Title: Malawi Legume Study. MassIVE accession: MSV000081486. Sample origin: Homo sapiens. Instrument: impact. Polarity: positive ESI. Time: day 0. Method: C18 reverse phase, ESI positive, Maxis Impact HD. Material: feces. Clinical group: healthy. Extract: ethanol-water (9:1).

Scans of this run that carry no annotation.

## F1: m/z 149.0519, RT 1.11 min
Peak m/z             RelativeIntensity
86.015               0.30
105.034              1.00
106.036              0.28
107.019              0.68
123.987              0.28
125.961              0.27
126.031              0.47
131.997              0.37
144.980              0.28

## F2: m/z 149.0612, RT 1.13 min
Peak m/z             RelativeIntensity
84.960               0.05
97.991               0.06
104.009              0.08
105.030              0.24
106.039              0.08
118.009              0.07
122.019              0.10
132.005              0.06
134.041              0.05
140.947              0.07
144.983              0.10
147.055              0.05
149.059              1.00

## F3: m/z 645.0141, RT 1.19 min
Peak m/z             RelativeIntensity
282.879              0.75
295.015              0.67
366.056              0.67
395.181              0.69
453.036              0.81
462.961              0.97
469.466              0.75
484.875              1.00
543.304              0.81
547.391              0.69
561.899              0.67
562.913              0.69
568.943              0.78
574.662              0.83

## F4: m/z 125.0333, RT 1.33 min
Peak m/z             RelativeIntensity
84.041               0.11
84.959               1.00
97.008               0.12
102.970              0.39
107.061              0.13
120.981              0.14
125.033              0.19

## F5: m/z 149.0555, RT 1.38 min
Peak m/z             RelativeIntensity
84.045               0.49
84.958               0.37
99.004               0.37
102.970              0.35
105.033              1.00
122.019              0.55
135.012              0.78
139.981              0.45

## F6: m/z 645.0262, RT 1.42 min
Peak m/z             RelativeIntensity
193.056              0.73
219.052              0.61
327.077              0.51
337.110              0.93
443.497              0.71
455.053              0.56
482.911              0.59
497.502              0.56
506.955              0.51
509.825              0.54
521.573              0.88
530.829              0.63
548.974              0.56
641.494              1.00

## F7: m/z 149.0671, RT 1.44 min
Peak m/z             RelativeIntensity
84.957               0.31
105.032              0.40
106.036              0.21
122.019              1.00
126.010              0.16
132.000              0.17
138.031              0.26
142.966              0.27

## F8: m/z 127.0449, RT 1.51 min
Peak m/z             RelativeIntensity
84.933               0.32
84.958               1.00
102.973              0.59
108.961              0.16
114.969              0.21
121.017              0.36

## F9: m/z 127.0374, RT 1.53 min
Peak m/z             RelativeIntensity
81.032               0.13
84.961               0.10
102.971              0.07
108.045              0.04
127.038              1.00

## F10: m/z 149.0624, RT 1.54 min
Peak m/z             RelativeIntensity
104.005              0.05
105.035              0.31
119.001              0.09
121.967              0.08
127.033              0.08
130.960              0.06
131.973              0.05
132.002              0.07
139.015              0.07
147.043              0.11
149.060              1.00

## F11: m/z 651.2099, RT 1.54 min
Peak m/z             RelativeIntensity
125.019              0.09
179.003              0.09
319.235              0.07
323.056              0.08
337.107              1.00
337.182              0.11
338.111              0.22
339.109              0.09
347.855              0.10
404.927              0.08
436.900              0.09
442.949              0.07
531.077              0.08
534.349              0.12

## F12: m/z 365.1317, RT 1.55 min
Peak m/z             RelativeIntensity
114.957              0.53
127.035              0.36
197.009              0.49
201.016              1.00
234.860              0.36
236.941              0.83
279.947              0.49
315.883              0.43
354.205              0.38
354.997              0.47
360.263              0.60

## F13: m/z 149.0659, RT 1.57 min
Peak m/z             RelativeIntensity
84.957               0.19
88.953               0.27
90.902               0.20
105.033              1.00
110.009              0.16
122.020              0.15
128.021              0.36
131.933              0.23
132.007              0.20
133.990              0.27
135.035              0.33

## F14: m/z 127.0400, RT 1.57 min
Peak m/z             RelativeIntensity
84.958               0.48
102.948              0.04
103.950              0.04
116.967              0.07
120.982              0.07
127.039              1.00

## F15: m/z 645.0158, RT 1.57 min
Peak m/z             RelativeIntensity
203.937              0.67
269.065              0.64
374.959              1.00
422.362              0.76
426.888              0.98
459.445              0.64
471.963              0.69
502.543              0.69
504.851              0.71
515.129              0.67
527.431              0.69
540.356              0.83
622.022              0.74
637.998              0.71

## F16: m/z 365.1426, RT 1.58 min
Peak m/z             RelativeIntensity
99.119               0.65
117.087              0.44
155.968              0.49
207.010              0.56
224.051              0.74
231.017              0.65
242.989              0.60
250.946              1.00
285.027              0.53
291.976              0.51
302.886              0.63
328.981              0.56
359.127              0.49
359.239              0.79

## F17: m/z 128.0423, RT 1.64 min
Peak m/z             RelativeIntensity
85.946               0.51
100.023              0.40
101.057              0.40
105.039              0.49
109.028              0.34
128.042              1.00

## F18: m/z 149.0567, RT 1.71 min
Peak m/z             RelativeIntensity
86.058               0.05
89.939               0.09
99.005               0.05
105.033              0.18
109.027              0.05
114.093              0.06
130.007              0.06
132.003              0.05
132.102              0.04
133.075              0.05
136.037              0.06
138.008              0.09
149.061              1.00

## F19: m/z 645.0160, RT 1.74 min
Peak m/z             RelativeIntensity
75.042               0.59
90.978               0.64
162.045              0.95
311.385              0.54
331.965              0.77
370.858              1.00
408.846              0.54
423.976              0.87
461.395              0.85
475.997              0.95
490.781              0.54
566.114              0.59
567.490              0.54
622.039              0.62

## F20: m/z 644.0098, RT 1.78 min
Peak m/z             RelativeIntensity
148.901              0.07
317.960              0.13
350.922              0.06
391.701              0.09
394.142              0.07
425.135              0.09
461.012              0.07
468.828              0.07
502.036              0.07
522.138              0.11
553.351              0.09
621.200              0.08
641.016              0.09
644.010              1.00

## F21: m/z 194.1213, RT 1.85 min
Peak m/z             RelativeIntensity
120.082              0.27
132.966              0.35
135.040              1.00
152.946              0.35
152.966              0.22
170.982              0.35
179.996              0.25
186.032              0.35

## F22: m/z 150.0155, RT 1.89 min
Peak m/z             RelativeIntensity
77.038               0.17
88.009               0.21
105.030              0.21
106.037              0.20
106.974              0.31
107.086              0.20
110.008              0.17
115.022              0.16
122.017              0.19
132.008              0.27
136.067              0.24
139.043              0.22
141.963              0.20
150.013              1.00

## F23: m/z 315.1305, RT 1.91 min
Peak m/z             RelativeIntensity
80.948               0.04
105.033              0.29
112.993              0.05
119.081              0.04
149.061              1.00
150.066              0.15
185.154              0.04
201.098              0.05
231.810              0.09
248.049              0.05
263.992              0.05
281.101              0.04
286.882              0.05
295.116              0.06

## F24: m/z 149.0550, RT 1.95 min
Peak m/z             RelativeIntensity
77.040               0.06
97.012               0.05
98.975               0.06
105.033              0.51
106.993              0.05
115.964              0.06
121.071              0.07
125.037              0.11
130.009              0.07
132.002              0.07
137.005              0.08
138.047              0.09
149.058              1.00

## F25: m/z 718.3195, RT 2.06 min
Peak m/z             RelativeIntensity
126.054              0.33
138.056              0.72
168.070              0.15
186.073              0.24
204.086              0.97
230.106              0.15
305.212              0.11
310.133              0.11
366.140              1.00
426.236              0.13
431.449              0.11
455.556              0.13
704.356              0.21
718.315              0.23

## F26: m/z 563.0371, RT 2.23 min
Peak m/z             RelativeIntensity
129.104              0.07
156.015              0.09
157.018              0.11
163.090              0.09
192.890              0.06
203.057              0.07
242.997              0.06
271.005              0.07
271.027              0.11
293.015              1.00
295.008              0.16
311.039              0.10
344.995              0.09
480.976              0.07

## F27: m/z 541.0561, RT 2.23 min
Peak m/z             RelativeIntensity
92.049               0.15
149.059              0.11
156.011              0.87
271.030              1.00
272.030              0.25
273.025              0.30
361.006              0.10
363.014              0.22
417.985              0.10
429.016              0.15
431.221              0.11
457.085              0.11
462.004              0.10
479.962              0.10

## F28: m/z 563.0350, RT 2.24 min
Peak m/z             RelativeIntensity
75.042               0.10
215.025              0.13
271.029              0.22
292.832              0.09
292.980              0.11
293.014              1.00
294.015              0.22
296.023              0.10
340.939              0.11
378.702              0.10
428.925              0.11
482.492              0.09
516.985              0.10
517.915              0.12

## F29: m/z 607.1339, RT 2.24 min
Peak m/z             RelativeIntensity
160.987              0.10
189.011              0.10
236.991              0.09
271.032              0.18
301.109              0.11
324.015              0.11
337.107              1.00
338.111              0.32
345.016              0.11
417.499              0.11
447.395              0.11
455.956              0.13
475.285              0.10
534.215              0.09

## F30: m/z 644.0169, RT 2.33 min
Peak m/z             RelativeIntensity
173.058              0.57
204.080              0.72
215.892              0.77
289.949              0.68
320.036              0.60
326.914              0.57
355.891              0.62
427.475              0.62
445.108              0.68
461.681              0.83
476.151              0.72
492.878              0.74
515.530              0.64
622.017              1.00
